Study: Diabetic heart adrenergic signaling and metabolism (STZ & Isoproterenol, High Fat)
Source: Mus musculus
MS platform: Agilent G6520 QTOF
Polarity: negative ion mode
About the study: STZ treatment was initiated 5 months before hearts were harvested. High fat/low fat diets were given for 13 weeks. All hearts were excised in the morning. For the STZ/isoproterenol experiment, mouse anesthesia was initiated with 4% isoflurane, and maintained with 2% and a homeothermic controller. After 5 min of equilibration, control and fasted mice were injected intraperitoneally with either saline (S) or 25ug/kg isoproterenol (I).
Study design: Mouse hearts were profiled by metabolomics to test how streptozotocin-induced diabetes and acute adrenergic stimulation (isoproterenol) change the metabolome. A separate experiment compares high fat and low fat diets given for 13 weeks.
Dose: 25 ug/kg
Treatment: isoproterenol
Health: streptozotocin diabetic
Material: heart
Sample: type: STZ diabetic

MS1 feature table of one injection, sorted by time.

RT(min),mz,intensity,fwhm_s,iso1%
23.47,268.885,8.6e2,18,-
23.49,174.944,1.8e3,117,-
23.49,280.223,9.4e2,51,-
23.54,257.911,1.6e3,100,-
23.60,214.903,2.0e3,123,-
23.60,116.951,1.8e3,55,-
23.60,293.876,1.0e3,37,-
23.62,366.872,1.0e3,90,-
23.63,318.870,9.0e2,109,-
23.72,294.875,8.9e2,40,-
23.78,194.902,2.3e3,10,-
23.82,440.853,1.0e3,95,-
23.82,311.892,1.0e3,74,-
23.83,603.936,1.0e3,89,-
23.85,176.035,9.8e2,6,-
23.87,357.072,1.1e3,17,-
23.88,474.822,1.7e3,23,38
23.90,396.847,3.7e3,187,28
23.90,346.039,1.9e3,11,-
23.90,485.954,1.1e3,15,-
23.90,158.916,1.1e3,14,-
23.90,483.959,1.0e3,12,-
23.90,529.973,8.6e2,10,-
23.92,463.957,2.5e3,13,18
23.92,581.948,1.3e3,9,-
23.92,469.962,1.1e3,10,-
23.92,456.814,9.8e2,19,-
23.92,368.985,9.4e2,10,-
23.92,176.035,9.1e2,36,-
23.92,559.043,8.3e2,29,-
23.93,262.992,3.4e3,20,16
23.93,503.978,2.6e3,14,29
23.93,407.991,1.3e3,6,-
23.93,294.978,1.1e3,18,-
23.95,306.062,3.2e3,42,-
23.95,534.788,1.2e3,17,-
23.97,395.850,9.1e2,96,-
23.98,194.903,2.4e3,7,-
23.98,338.883,9.5e2,8,-
24.00,116.949,1.5e3,30,-
24.02,397.845,9.0e2,8,-
24.03,370.851,8.3e2,42,-
24.05,338.973,3.3e3,10,-
24.05,344.993,1.8e3,12,-
24.05,216.905,8.6e2,19,-
24.12,259.908,1.4e3,52,-
24.20,938.965,8.3e2,170,-
24.26,366.872,1.1e3,18,-
24.26,314.889,1.1e3,56,-
24.30,257.911,2.0e3,104,-
24.33,230.902,8.4e2,47,-
24.35,174.944,1.9e3,91,-
24.35,350.844,9.0e2,176,-
24.36,397.845,1.0e3,22,-
24.43,290.984,8.8e2,4,-
24.50,352.841,1.2e3,43,33
24.51,338.475,2.8e3,19,-
24.51,294.875,1.3e3,47,-
24.51,314.888,9.5e2,13,-
24.51,559.042,8.6e2,20,-
24.53,194.896,2.2e3,13,-
24.55,206.056,3.2e3,16,-
24.55,262.992,2.9e3,65,-
24.55,312.485,2.4e3,18,-
24.55,261.000,2.4e3,18,25
24.55,78.953,1.3e3,18,-
24.56,290.483,4.0e3,18,15
24.56,561.999,1.4e3,15,31
24.56,370.849,1.3e3,12,-
24.56,329.469,1.1e3,22,-
24.56,162.066,9.6e2,13,-
24.56,501.003,8.4e2,10,-
24.58,299.487,2.6e3,18,-
24.58,677.960,1.4e3,13,-
24.58,342.467,1.4e3,14,-
24.58,625.980,1.1e3,15,29
24.58,347.029,9.4e2,14,-
24.58,418.059,8.8e2,14,-
24.58,320.464,8.7e2,19,-
24.60,346.039,4.8e3,16,-
24.60,382.082,3.3e3,16,25
24.60,274.867,1.7e3,141,-
24.60,251.495,1.5e3,18,30
24.60,250.044,1.3e3,16,-
24.60,162.069,9.8e2,12,-
24.60,442.046,9.7e2,17,-
24.60,238.505,8.4e2,20,-
24.61,500.000,4.4e3,15,23
24.61,172.514,4.0e3,15,-
24.61,266.075,2.2e3,17,-
24.61,504.002,1.4e3,10,-
24.61,290.984,1.3e3,10,-
24.61,925.106,1.3e3,9,45
24.61,114.996,1.1e3,14,-
24.61,566.010,1.0e3,14,36
24.61,261.499,9.1e2,12,-
24.61,541.985,9.1e2,16,-
24.63,269.505,3.2e3,16,-
24.63,581.976,3.0e3,13,31
24.63,599.986,3.0e3,13,20
